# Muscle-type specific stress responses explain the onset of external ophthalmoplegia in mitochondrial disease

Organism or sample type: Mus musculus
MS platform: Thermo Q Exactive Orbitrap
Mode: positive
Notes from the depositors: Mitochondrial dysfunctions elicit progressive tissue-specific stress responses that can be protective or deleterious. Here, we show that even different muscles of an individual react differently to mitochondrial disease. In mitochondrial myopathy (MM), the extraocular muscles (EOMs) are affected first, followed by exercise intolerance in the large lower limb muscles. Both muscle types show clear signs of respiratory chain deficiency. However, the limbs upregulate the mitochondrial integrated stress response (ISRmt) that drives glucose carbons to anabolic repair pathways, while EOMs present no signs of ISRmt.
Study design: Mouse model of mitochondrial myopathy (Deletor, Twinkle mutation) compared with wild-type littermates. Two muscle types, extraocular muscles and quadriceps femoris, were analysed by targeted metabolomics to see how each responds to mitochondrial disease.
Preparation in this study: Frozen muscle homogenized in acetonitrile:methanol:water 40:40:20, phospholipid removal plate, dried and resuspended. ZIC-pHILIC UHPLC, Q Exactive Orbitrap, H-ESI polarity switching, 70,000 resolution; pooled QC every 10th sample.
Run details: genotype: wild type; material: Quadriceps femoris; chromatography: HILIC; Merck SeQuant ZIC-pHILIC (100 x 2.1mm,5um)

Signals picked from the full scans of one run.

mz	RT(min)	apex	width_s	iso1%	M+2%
229.170	7.56	2.5e5	34	-	-
138.062	7.56	2.2e5	9	-	-
318.965	7.56	2.2e5	13	-	-
205.087	7.56	2.2e5	14	-	-
223.034	7.58	1.6e6	9	5	-
239.008	7.58	1.3e6	11	-	-
281.009	7.58	7.1e5	14	-	-
162.076	7.58	3.7e5	9	-	-
245.016	7.58	2.9e5	11	-	-
261.145	7.58	2.8e5	9	-	-
218.079	7.58	1.9e5	12	-	-
146.980	7.58	1.8e5	48	-	-
176.011	7.58	1.7e5	15	-	-
298.946	7.58	1.6e5	8	-	-
192.175	7.58	1.5e5	22	-	-
126.055	7.58	1.4e5	32	-	-
174.113	7.58	1.4e5	19	-	-
190.107	7.60	1.6e6	80	-	-
239.139	7.60	1.5e6	73	-	-
255.145	7.60	1.2e6	18	18	-
257.124	7.60	1.1e6	18	12	-
260.990	7.60	1.0e6	8	-	-
286.115	7.60	8.8e5	21	13	-
140.143	7.60	8.5e5	25	-	-
276.964	7.60	7.8e5	9	-	-
229.167	7.60	7.6e5	16	-	-
246.095	7.60	7.5e5	14	10	-
231.160	7.60	6.3e5	13	-	-
282.840	7.60	3.5e5	33	-	-
217.107	7.60	3.4e5	50	-	-
225.132	7.60	3.3e5	12	-	-
326.641	7.60	3.1e5	5	-	-
194.048	7.60	2.7e5	14	-	-
205.118	7.60	2.3e5	13	-	-
151.097	7.60	2.1e5	59	-	-
195.088	7.60	2.1e5	12	-	-
266.866	7.60	1.9e5	23	-	-
209.154	7.60	1.6e5	26	-	-
172.097	7.60	1.5e5	14	-	-
202.892	7.60	1.5e5	16	-	-
100.051	7.60	1.4e5	8	-	-
229.062	7.60	1.4e5	16	-	-
244.129	7.60	1.4e5	14	-	-
116.103	7.62	3.4e5	7	-	-
116.101	7.62	1.8e5	8	-	-
223.108	7.64	1.3e5	15	-	-
236.149	7.66	1.7e5	11	-	-
118.111	7.68	1.8e5	19	-	-
78.956	7.70	1.5e6	9	-	-
258.108	7.70	1.8e5	15	-	-
222.149	7.70	1.8e5	22	-	-
262.069	7.72	2.0e6	18	9	9
112.050	7.72	1.0e6	5	-	-
180.087	7.72	4.0e5	15	-	-
158.154	7.72	3.8e5	49	-	-
162.113	7.72	3.6e5	23	-	-
220.118	7.72	3.2e5	14	-	-
339.213	7.72	1.7e5	13	-	-
208.133	7.72	1.6e5	13	-	-
215.043	7.72	1.5e5	18	-	-
182.102	7.72	1.5e5	22	-	-
99.080	7.74	2.0e6	19	-	-
177.087	7.74	1.2e6	19	-	-
284.134	7.74	6.9e5	11	13	-
305.063	7.76	1.4e5	13	-	-
116.104	7.78	7.5e5	9	-	-
188.092	7.78	3.1e5	19	-	-
295.129	7.78	2.8e5	14	-	-
116.074	7.78	1.9e5	12	-	-
175.071	7.78	1.9e5	11	-	-
130.061	7.78	1.7e5	12	-	-
116.112	7.80	5.4e5	9	13	-
188.128	7.80	3.8e5	15	-	-
117.104	7.80	2.8e5	13	-	-
358.270	7.80	2.5e5	12	-	-
359.192	7.80	2.1e5	11	-	-
252.998	7.80	1.5e5	28	-	-
160.133	7.80	1.4e5	15	-	-
72.081	7.82	3.8e5	5	-	-
116.113	7.82	1.8e5	16	-	-
266.075	7.84	9.4e5	13	10	-
367.143	7.84	9.2e5	15	15	-
212.979	7.84	4.7e5	12	-	-
250.934	7.84	4.2e5	12	-	-
228.069	7.84	2.2e5	13	-	-
493.136	7.84	1.4e5	11	-	-
59.061	7.86	1.4e6	61	-	-
69.045	7.86	8.2e5	5	-	-
153.041	7.86	4.2e5	12	-	-
129.102	7.86	3.3e5	12	-	-
80.954	7.86	2.3e5	33	-	-
101.071	7.86	2.0e5	19	-	-
246.079	7.86	1.7e5	13	-	-
248.095	7.86	1.3e5	16	-	-
148.097	7.88	1.6e6	14	8	-
487.178	7.88	1.5e6	9	19	-
228.953	7.88	7.7e5	12	-	-
178.107	7.88	5.6e5	11	-	-
304.031	7.88	4.4e5	13	13	-
231.161	7.88	3.1e5	9	18	-
455.180	7.88	2.1e5	11	-	-
245.090	7.88	1.3e5	19	-	-
105.068	7.88	1.3e5	13	-	-
173.092	7.90	2.3e6	16	8	-
96.928	7.90	1.4e6	15	-	-
134.118	7.90	1.0e6	33	8	-
127.050	7.90	9.2e5	11	-	-
266.908	7.90	8.4e5	13	-	-
320.005	7.90	7.9e5	15	10	17
265.138	7.90	2.8e5	16	-	-
190.997	7.90	2.8e5	12	-	-
189.123	7.90	2.2e5	14	-	-
268.907	7.90	2.2e5	11	-	-
230.922	7.90	1.5e5	12	-	-
227.043	7.90	1.3e5	13	-	-
218.114	7.92	1.3e6	14	-	-
300.192	7.92	4.2e5	23	-	-
155.010	7.92	3.9e5	11	-	-
160.043	7.92	2.4e5	13	-	-
201.087	7.92	2.2e5	13	-	-
394.164	7.92	1.8e5	15	-	-
293.161	7.92	1.7e5	27	-	-
104.067	7.96	2.3e5	14	-	-
104.067	7.97	2.2e5	9	-	-
82.053	7.99	1.7e6	21	-	-
79.990	7.99	8.0e5	19	-	-
84.911	7.99	5.3e5	56	-	-
55.055	7.99	2.3e5	5	-	-
218.175	7.99	1.7e5	22	-	-
253.129	7.99	1.6e5	15	-	-
162.900	8.01	1.8e6	46	-	-
214.091	8.01	1.7e6	18	6	-
143.082	8.01	1.4e6	5	-	-
285.156	8.01	1.2e6	8	14	-
118.081	8.01	9.5e5	7	-	-
194.118	8.01	8.6e5	20	-	-
164.074	8.01	6.8e5	9	-	-
233.991	8.01	6.2e5	13	-	-
281.153	8.01	5.3e5	11	25	-
231.160	8.01	5.1e5	34	-	-
200.103	8.01	3.7e5	14	-	-
204.087	8.01	3.7e5	13	-	-
119.083	8.01	3.6e5	5	-	-
186.185	8.01	3.6e5	23	-	-
163.133	8.01	3.3e5	16	-	-
297.156	8.01	3.2e5	19	-	-
134.081	8.01	3.0e5	16	-	-
260.053	8.01	2.8e5	12	-	-
256.070	8.01	2.7e5	13	-	-
214.099	8.01	2.6e5	14	-	-
211.119	8.01	2.3e5	8	-	-
740.060	8.01	2.1e5	9	-	-
196.097	8.01	2.1e5	11	-	-
243.981	8.01	2.1e5	49	-	-
196.170	8.01	1.8e5	6	-	-
186.076	8.01	1.7e5	9	-	-
286.176	8.01	1.7e5	28	-	-
142.875	8.01	1.6e5	6	-	-
198.043	8.01	1.6e5	25	-	-
188.103	8.01	1.5e5	20	-	-
623.350	8.01	1.4e5	39	-	-
302.980	8.01	1.3e5	8	-	-
199.181	8.01	1.3e5	22	-	-
143.583	8.01	1.3e5	4	-	-
320.989	8.03	2.3e5	12	-	-
686.353	8.03	1.5e5	11	-	-
58.065	8.05	1.2e6	9	-	-
159.113	8.05	5.7e5	12	-	-
147.047	8.05	3.0e5	11	-	-
329.174	8.05	2.5e5	13	-	-
356.218	8.05	2.0e5	11	-	-
293.954	8.07	1.9e5	12	-	-
73.078	8.07	1.4e5	12	-	-
178.024	8.07	1.3e5	11	-	-
331.910	8.09	2.6e5	11	-	-
73.084	8.11	1.5e6	12	-	-
193.998	8.11	6.0e5	11	-	-
55.055	8.11	4.3e5	9	-	-
118.120	8.11	3.9e5	8	-	-
96.081	8.11	3.1e5	11	-	-
118.054	8.11	1.8e5	7	-	-
118.078	8.11	1.7e5	13	-	-
80.050	8.11	1.4e5	15	-	-
78.956	8.13	2.5e6	7	-	-
262.069	8.13	2.3e6	8	8	7
216.868	8.13	2.1e6	39	-	-
244.129	8.13	1.6e6	18	13	-
118.091	8.13	1.2e6	11	12	14
118.083	8.13	1.2e6	12	-	-
102.091	8.13	1.0e6	19	7	-
206.102	8.13	1.0e6	12	10	-
249.964	8.13	8.7e5	12	-	-
176.128	8.13	8.4e5	22	-	-
118.080	8.13	6.7e5	7	-	-
218.866	8.13	4.3e5	56	-	-
72.083	8.13	3.7e5	6	-	-
288.203	8.13	3.7e5	19	-	-
301.143	8.13	3.4e5	12	-	-
259.976	8.13	3.3e5	8	-	-
352.171	8.13	2.9e5	9	-	-
315.172	8.13	2.8e5	9	-	-
247.129	8.13	2.7e5	13	-	-
190.013	8.13	2.2e5	13	-	-
251.963	8.13	2.2e5	12	-	-
212.106	8.13	2.1e5	15	-	-
300.025	8.13	2.0e5	7	-	-
212.087	8.13	1.9e5	15	-	-
222.097	8.13	1.7e5	13	-	-
343.163	8.13	1.6e5	6	-	-
306.264	8.13	1.3e5	28	-	-
281.113	8.13	1.3e5	16	-	-
210.089	8.15	8.7e5	8	-	-
222.020	8.15	5.8e5	11	-	-
198.124	8.15	5.4e5	13	-	-
260.858	8.15	4.8e5	47	-	-
248.124	8.15	3.1e5	25	-	-
207.098	8.15	2.9e5	15	-	-
261.145	8.15	2.8e5	19	-	-
204.098	8.15	2.2e5	11	-	-
203.103	8.17	1.1e6	13	-	-
233.132	8.17	1.1e6	11	23	-
176.867	8.17	5.7e5	16	-	-
84.081	8.17	5.6e5	12	-	-
152.057	8.17	3.2e5	9	-	-
188.097	8.17	3.1e5	7	-	-
138.066	8.17	3.0e5	79	-	-
222.824	8.17	3.0e5	41	-	-
189.087	8.17	2.9e5	8	-	-
147.076	8.17	2.6e5	15	-	-
140.878	8.17	2.5e5	32	-	-
170.048	8.17	2.5e5	11	-	-
166.053	8.17	2.2e5	9	-	-
220.902	8.17	2.1e5	8	-	-
224.821	8.17	2.0e5	32	-	-
229.170	8.17	2.0e5	11	-	-
260.197	8.17	1.8e5	23	-	-
242.054	8.17	1.5e5	13	-	-
227.043	8.19	1.9e5	8	-	-
174.058	8.19	1.6e5	12	-	-
235.093	8.21	8.5e5	12	11	-
192.123	8.21	1.9e5	12	-	-
322.858	8.21	1.4e5	32	-	-
330.202	8.23	4.1e5	16	17	-
416.089	8.23	3.1e5	14	-	-
216.123	8.23	2.6e5	16	-	-
311.004	8.23	2.4e5	12	-	-
103.050	8.25	6.4e5	13	-	-
61.040	8.27	2.3e6	14	-	-
138.920	8.27	1.6e6	21	-	-
82.053	8.27	1.5e6	65	-	-
378.133	8.27	1.1e6	14	16	-
215.139	8.27	5.8e5	13	-	-
166.073	8.27	2.2e5	16	-	-
75.100	8.27	2.1e5	23	-	-
86.909	8.27	2.1e5	68	-	-
252.119	8.27	1.5e5	13	-	-
101.071	8.27	1.5e5	12	-	-
454.044	8.31	1.6e5	8	-	-
176.882	8.33	5.4e5	13	-	-
150.077	8.33	1.4e5	6	-	-
70.065	8.35	5.9e5	5	-	-
300.812	8.35	4.6e5	42	-	-
354.780	8.35	3.7e5	27	-	-
277.095	8.35	3.2e5	37	-	-
141.084	8.38	1.3e6	5	14	-
176.883	8.38	7.9e5	19	-	-
158.087	8.38	6.2e5	7	-	-
293.063	8.38	4.5e5	9	-	-
127.068	8.38	4.1e5	5	-	-
171.090	8.38	3.3e5	8	-	-
360.814	8.38	3.2e5	49	-	-
285.096	8.38	3.1e5	12	-	-
176.939	8.38	2.3e5	28	-	-
229.140	8.38	1.8e5	13	-	-
203.139	8.38	1.6e5	9	-	-
96.068	8.38	1.5e5	7	-	-
214.102	8.38	1.5e5	11	-	-
272.134	8.38	1.4e5	8	-	-
199.071	8.40	3.0e5	8	-	-
94.933	8.40	2.9e5	6	-	-
315.166	8.40	2.4e5	10	-	-
187.108	8.40	2.0e5	12	-	-
126.103	8.40	1.4e5	15	-	-
356.778	8.40	1.4e5	18	-	-
131.082	8.42	8.3e5	9	-	-
403.182	8.42	3.1e5	10	-	-
134.118	8.42	3.1e5	12	-	-
246.004	8.42	3.0e5	9	-	-
150.078	8.42	2.9e5	13	-	-
115.050	8.42	2.4e5	17	-	-
125.071	8.42	1.5e5	9	-	-
290.171	8.42	1.3e5	9	-	-
298.814	8.44	1.6e6	49	-	-
285.156	8.44	1.0e6	10	-	-
212.103	8.44	7.3e5	9	-	-
133.061	8.44	5.8e5	15	-	-
282.147	8.44	4.8e5	9	-	-
369.177	8.44	4.3e5	8	-	-
185.092	8.44	3.2e5	12	-	-
156.102	8.44	2.1e5	10	-	-
463.241	8.44	1.9e5	6	-	-
262.129	8.46	2.0e6	10	13	-
241.129	8.46	1.2e6	16	10	-
231.170	8.46	7.0e5	13	-	-
337.127	8.46	2.8e5	5	-	-
460.770	8.46	2.3e5	27	-	-
164.074	8.46	1.3e5	8	-	-
375.083	8.48	1.8e5	8	-	-
96.934	8.48	1.7e5	23	-	-
786.163	8.50	3.5e5	10	-	-
160.108	8.50	3.3e5	13	-	-
115.937	8.50	3.0e5	10	-	-
287.135	8.50	2.2e5	15	-	-
329.894	8.52	8.4e5	10	-	-
157.097	8.52	7.1e5	14	-	-
622.726	8.52	1.4e5	39	-	-
247.949	8.54	2.2e6	12	7	26
231.134	8.54	1.5e6	8	12	-
291.939	8.54	1.1e6	10	-	-
429.851	8.54	5.0e5	10	-	-
391.894	8.54	4.8e5	10	-	-
385.861	8.54	3.9e5	9	-	-
154.027	8.54	3.3e5	9	-	-
491.851	8.54	3.0e5	14	-	-
293.937	8.54	2.9e5	10	-	-
231.975	8.54	2.3e5	9	-	-
70.063	8.54	2.2e5	15	-	-
331.893	8.54	2.1e5	14	-	-
467.806	8.54	1.8e5	7	-	-
593.805	8.54	1.4e5	8	-	-
191.982	8.56	8.0e5	9	-	-
327.158	8.56	5.2e5	13	-	-
591.807	8.56	3.0e5	10	-	-
71.062	8.56	1.9e5	10	-	-
70.050	8.56	1.4e5	7	-	-
116.074	8.58	2.5e6	10	-	-
138.919	8.58	2.3e6	27	-	-
529.807	8.58	2.0e5	12	-	-
431.849	8.58	1.4e5	9	-	-
234.866	8.58	1.3e5	19	-	-
189.123	8.60	1.3e6	12	-	-
204.123	8.60	1.2e6	5	-	-
240.874	8.60	2.1e5	24	-	-
260.160	8.62	1.8e6	9	15	-
176.868	8.62	1.1e6	44	-	-
176.867	8.62	9.3e5	24	-	-
150.113	8.62	3.1e5	12	-	-
227.079	8.62	2.3e5	10	-	-
142.086	8.62	2.3e5	13	-	-
171.017	8.62	1.6e5	17	-	-
229.082	8.62	1.5e5	9	-	-
229.141	8.64	9.9e5	10	-	-
305.093	8.64	5.6e5	12	-	-
243.109	8.64	4.8e5	12	-	-
298.116	8.64	4.5e5	7	-	-
229.173	8.64	2.8e5	12	-	-
215.054	8.64	2.3e5	15	-	-
212.852	8.64	1.9e5	34	-	-
190.144	8.66	1.3e6	10	12	-
198.089	8.66	9.2e5	10	-	-
172.170	8.66	3.6e5	26	-	-
94.926	8.66	3.2e5	16	-	-
57.288	8.66	2.2e5	13	-	-
178.865	8.66	1.8e5	7	-	-
288.007	8.66	1.7e5	41	-	-
230.152	8.68	1.2e6	13	-	-
245.186	8.68	4.9e5	10	-	-
284.099	8.68	4.7e5	9	-	-
219.134	8.68	3.1e5	8	-	-
174.896	8.68	1.7e5	16	-	-
229.524	8.68	1.6e5	6	-	-
419.177	8.68	1.4e5	6	-	-
176.899	8.68	1.3e5	8	-	-
588.110	8.69	1.3e6	9	22	-
322.055	8.69	5.2e5	9	-	-
626.066	8.69	4.8e5	10	-	-
144.102	8.69	1.4e5	9	-	-
146.081	8.71	1.5e6	10	-	-
516.698	8.71	3.3e5	22	-	-
144.982	8.71	2.5e5	8	-	-
231.038	8.71	2.4e5	6	-	-
374.750	8.71	2.0e5	22	-	-
329.218	8.71	1.7e5	10	-	-
227.114	8.71	1.3e5	7	-	-
313.151	8.73	1.5e6	8	16	-
58.065	8.73	6.0e5	9	-	-
247.165	8.73	3.7e5	8	-	-
284.136	8.73	2.5e5	8	-	-
255.134	8.73	2.3e5	8	-	-
353.913	8.73	2.1e5	6	-	-
152.057	8.73	2.1e5	12	-	-
370.754	8.75	2.5e6	28	-	-
372.752	8.75	1.0e6	35	-	-
176.883	8.75	6.9e5	13	-	-
351.915	8.75	6.1e5	9	-	-
252.049	8.75	5.1e5	10	-	-
497.860	8.75	4.0e5	9	-	-
232.041	8.75	3.7e5	14	-	-
176.887	8.75	2.8e5	12	-	-
559.860	8.75	2.7e5	6	-	-
